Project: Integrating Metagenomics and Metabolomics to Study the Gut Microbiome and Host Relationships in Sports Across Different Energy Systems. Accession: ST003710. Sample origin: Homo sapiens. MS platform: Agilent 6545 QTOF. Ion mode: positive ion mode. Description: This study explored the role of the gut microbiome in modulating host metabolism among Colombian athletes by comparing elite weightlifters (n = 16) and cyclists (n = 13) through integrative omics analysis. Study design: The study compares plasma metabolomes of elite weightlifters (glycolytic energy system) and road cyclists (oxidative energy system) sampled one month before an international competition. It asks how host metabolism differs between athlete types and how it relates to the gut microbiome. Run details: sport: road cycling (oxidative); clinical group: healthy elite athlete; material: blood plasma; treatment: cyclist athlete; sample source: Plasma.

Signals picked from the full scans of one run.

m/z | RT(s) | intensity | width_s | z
537.414 | 962 | 2.5e3 | 7 | -
700.522 | 963 | 5.9e3 | 5 | -
579.497 | 963 | 3.3e3 | 11 | -
875.647 | 963 | 1.6e3 | 10 | -
614.600 | 964 | 3.5e3 | 6 | 1
886.510 | 964 | 2.8e3 | 101 | -
1015.268 | 964 | 1.9e3 | 4 | -
597.511 | 964 | 1.6e3 | 6 | -
851.567 | 964 | 1.5e3 | 6 | -
284.295 | 965 | 6.0e3 | 4 | -
491.371 | 965 | 4.7e3 | 7 | -
451.379 | 965 | 3.0e3 | 5 | -
844.626 | 965 | 2.0e3 | 33 | -
750.592 | 965 | 1.2e3 | 10 | -
433.368 | 966 | 6.6e3 | 6 | 1
828.608 | 966 | 6.2e3 | 20 | -
740.558 | 966 | 3.2e3 | 79 | 1
415.358 | 966 | 3.1e3 | 5 | -
149.036 | 966 | 2.2e3 | 25 | -
823.605 | 966 | 1.9e3 | 13 | -
283.263 | 966 | 1.9e3 | 14 | -
960.423 | 966 | 1.6e3 | 17 | -
797.590 | 967 | 8.5e3 | 7 | -
339.183 | 967 | 8.5e3 | 5 | -
833.645 | 967 | 7.0e3 | 8 | -
523.436 | 967 | 5.5e3 | 4 | -
656.495 | 967 | 5.3e3 | 5 | -
773.624 | 967 | 5.0e3 | 96 | -
814.574 | 967 | 4.4e3 | 7 | 1
467.374 | 967 | 3.6e3 | 4 | -
753.591 | 967 | 3.6e3 | 11 | -
850.563 | 967 | 3.1e3 | 101 | -
753.561 | 967 | 2.9e3 | 23 | -
121.029 | 967 | 2.9e3 | 16 | -
265.253 | 967 | 2.7e3 | 7 | -
765.562 | 967 | 2.4e3 | 19 | -
817.629 | 967 | 2.3e3 | 18 | -
573.451 | 967 | 2.3e3 | 14 | -
720.553 | 967 | 2.0e3 | 51 | -
575.505 | 967 | 1.8e3 | 15 | -
122.054 | 967 | 1.8e3 | 21 | -
874.558 | 967 | 1.7e3 | 25 | -
298.381 | 967 | 1.7e3 | 7 | -
81.070 | 967 | 1.7e3 | 18 | -
628.377 | 967 | 1.6e3 | 13 | -
793.667 | 967 | 1.5e3 | 9 | -
419.352 | 967 | 1.3e3 | 6 | -
584.478 | 967 | 1.3e3 | 6 | -
593.478 | 968 | 8.5e3 | 5 | -
575.468 | 968 | 7.9e3 | 6 | 1
798.601 | 968 | 7.6e3 | 100 | -
747.608 | 968 | 6.3e3 | 166 | -
858.601 | 968 | 6.1e3 | 38 | 1
752.522 | 968 | 4.8e3 | 13 | 1
184.087 | 968 | 4.2e3 | 12 | -
855.577 | 968 | 3.5e3 | 22 | -
753.574 | 968 | 2.6e3 | 24 | -
826.565 | 968 | 2.4e3 | 43 | -
842.613 | 968 | 2.0e3 | 11 | -
801.044 | 968 | 1.9e3 | 28 | -
558.457 | 968 | 1.9e3 | 5 | -
878.486 | 968 | 1.8e3 | 5 | -
779.580 | 968 | 1.7e3 | 7 | -
850.606 | 968 | 1.6e3 | 13 | -
779.540 | 968 | 1.6e3 | 9 | -
758.327 | 968 | 1.5e3 | 5 | -
904.489 | 968 | 1.4e3 | 7 | -
721.588 | 968 | 1.3e3 | 8 | -
628.506 | 968 | 1.3e3 | 10 | -
667.480 | 969 | 2.3e3 | 4 | -
827.557 | 969 | 1.3e3 | 7 | -
822.596 | 970 | 2.8e3 | 6 | -
717.556 | 970 | 2.5e3 | 14 | -
801.615 | 970 | 1.6e3 | 18 | -
826.596 | 970 | 1.5e3 | 8 | -
859.533 | 970 | 1.4e3 | 12 | -
612.470 | 971 | 7.1e3 | 4 | -
405.374 | 971 | 4.3e3 | 6 | -
776.607 | 971 | 2.2e3 | 21 | -
719.538 | 971 | 2.0e3 | 5 | -
256.300 | 971 | 2.0e3 | 32 | -
592.467 | 971 | 1.5e3 | 14 | -
645.467 | 972 | 6.8e3 | 5 | 2
540.446 | 972 | 1.8e3 | 16 | -
840.642 | 972 | 1.5e3 | 6 | -
898.650 | 972 | 1.4e3 | 7 | -
734.621 | 973 | 2.7e3 | 9 | -
782.058 | 973 | 2.3e3 | 11 | -
608.474 | 973 | 1.8e3 | 7 | -
725.603 | 973 | 1.7e3 | 7 | -
930.491 | 973 | 1.5e3 | 5 | -
590.453 | 974 | 3.7e3 | 39 | -
391.344 | 974 | 2.8e3 | 11 | -
755.536 | 974 | 1.6e3 | 9 | -
631.483 | 974 | 1.5e3 | 35 | -
730.654 | 974 | 1.4e3 | 8 | -
731.685 | 974 | 1.4e3 | 10 | -
408.369 | 974 | 1.3e3 | 8 | -
774.599 | 975 | 7.9e3 | 169 | -
568.444 | 975 | 6.7e3 | 4 | -
317.269 | 975 | 5.4e3 | 4 | -
299.259 | 975 | 5.1e3 | 4 | -
263.237 | 975 | 3.6e3 | 6 | -
678.562 | 975 | 2.8e3 | 32 | -
523.324 | 976 | 3.2e3 | 4 | -
816.633 | 976 | 2.6e3 | 21 | -
753.515 | 976 | 1.9e3 | 7 | -
789.722 | 976 | 1.7e3 | 9 | -
740.523 | 977 | 4.4e3 | 106 | -
666.641 | 977 | 4.0e3 | 14 | 1
520.416 | 977 | 3.0e3 | 4 | -
517.388 | 977 | 2.9e3 | 6 | -
111.117 | 977 | 1.9e3 | 9 | -
779.546 | 977 | 1.3e3 | 5 | -
523.437 | 978 | 7.0e3 | 6 | -
309.279 | 978 | 4.3e3 | 7 | -
799.668 | 978 | 4.2e3 | 192 | -
524.440 | 978 | 4.0e3 | 6 | -
477.395 | 978 | 3.1e3 | 6 | -
789.671 | 978 | 3.0e3 | 8 | -
800.614 | 978 | 3.0e3 | 107 | -
541.447 | 978 | 2.2e3 | 7 | -
838.676 | 978 | 1.7e3 | 17 | -
635.482 | 978 | 1.7e3 | 8 | -
275.165 | 978 | 1.4e3 | 6 | -
524.417 | 979 | 6.2e3 | 6 | -
539.433 | 979 | 2.3e3 | 21 | -
658.523 | 979 | 1.9e3 | 25 | -
497.385 | 979 | 1.7e3 | 13 | -
419.353 | 979 | 1.7e3 | 7 | -
689.524 | 979 | 1.4e3 | 10 | -
284.296 | 980 | 6.0e3 | 6 | -
642.631 | 980 | 4.7e3 | 7 | -
610.505 | 980 | 4.1e3 | 4 | -
748.612 | 980 | 2.2e3 | 57 | -
837.678 | 980 | 2.0e3 | 15 | -
898.316 | 980 | 1.5e3 | 10 | -
149.059 | 980 | 1.4e3 | 6 | -
677.560 | 981 | 4.8e3 | 29 | -
756.588 | 981 | 4.7e3 | 14 | -
751.549 | 981 | 3.0e3 | 38 | -
800.670 | 981 | 2.5e3 | 126 | -
575.504 | 981 | 1.9e3 | 21 | -
628.511 | 981 | 1.7e3 | 12 | -
826.592 | 982 | 2.2e3 | 13 | -
177.112 | 982 | 2.0e3 | 11 | -
212.237 | 982 | 2.0e3 | 7 | -
533.456 | 982 | 1.8e3 | 25 | -
769.696 | 982 | 1.7e3 | 9 | -
815.664 | 982 | 1.6e3 | 14 | -
480.391 | 983 | 7.0e3 | 4 | -
748.530 | 983 | 4.2e3 | 65 | -
285.336 | 983 | 1.7e3 | 22 | -
866.504 | 983 | 1.6e3 | 28 | -
1096.795 | 984 | 3.4e3 | 8 | -
549.406 | 984 | 2.2e3 | 5 | -
732.660 | 984 | 1.8e3 | 11 | -
825.614 | 984 | 1.7e3 | 8 | -
536.166 | 984 | 1.7e3 | 10 | -
499.405 | 984 | 1.3e3 | 7 | -
914.677 | 984 | 1.3e3 | 9 | -
753.562 | 985 | 2.7e3 | 9 | -
850.610 | 985 | 2.0e3 | 49 | -
753.524 | 985 | 1.9e3 | 16 | -
716.519 | 985 | 1.7e3 | 25 | -
122.054 | 985 | 1.6e3 | 5 | -
750.585 | 985 | 1.6e3 | 11 | -
587.457 | 985 | 1.4e3 | 7 | -
876.681 | 985 | 1.3e3 | 15 | -
850.252 | 986 | 4.6e3 | 11 | 1
372.294 | 986 | 3.8e3 | 7 | -
298.365 | 986 | 2.9e3 | 12 | -
897.456 | 986 | 2.6e3 | 122 | -
794.062 | 986 | 1.4e3 | 17 | -
436.363 | 987 | 5.9e3 | 5 | -
750.544 | 987 | 5.7e3 | 98 | -
1052.769 | 987 | 4.2e3 | 4 | 1
526.888 | 987 | 3.6e3 | 4 | -
774.637 | 987 | 3.1e3 | 11 | -
441.320 | 987 | 2.0e3 | 13 | -
950.480 | 987 | 1.6e3 | 12 | -
790.670 | 987 | 1.5e3 | 9 | -
727.576 | 988 | 8.6e3 | 62 | -
821.588 | 988 | 2.2e3 | 12 | -
755.550 | 988 | 1.3e3 | 17 | -
735.615 | 988 | 1.3e3 | 7 | -
776.609 | 989 | 2.4e3 | 13 | -
765.560 | 989 | 1.9e3 | 12 | -
1008.742 | 990 | 3.7e3 | 6 | 1
504.874 | 990 | 3.2e3 | 4 | -
824.649 | 990 | 2.6e3 | 86 | 1
549.452 | 990 | 2.1e3 | 25 | -
517.387 | 991 | 5.3e3 | 4 | -
823.639 | 991 | 3.0e3 | 140 | -
477.395 | 991 | 2.9e3 | 4 | -
297.243 | 991 | 2.8e3 | 4 | -
799.635 | 991 | 2.6e3 | 19 | -
817.647 | 991 | 2.2e3 | 7 | -
829.611 | 991 | 2.2e3 | 20 | 1
628.377 | 991 | 1.7e3 | 15 | -
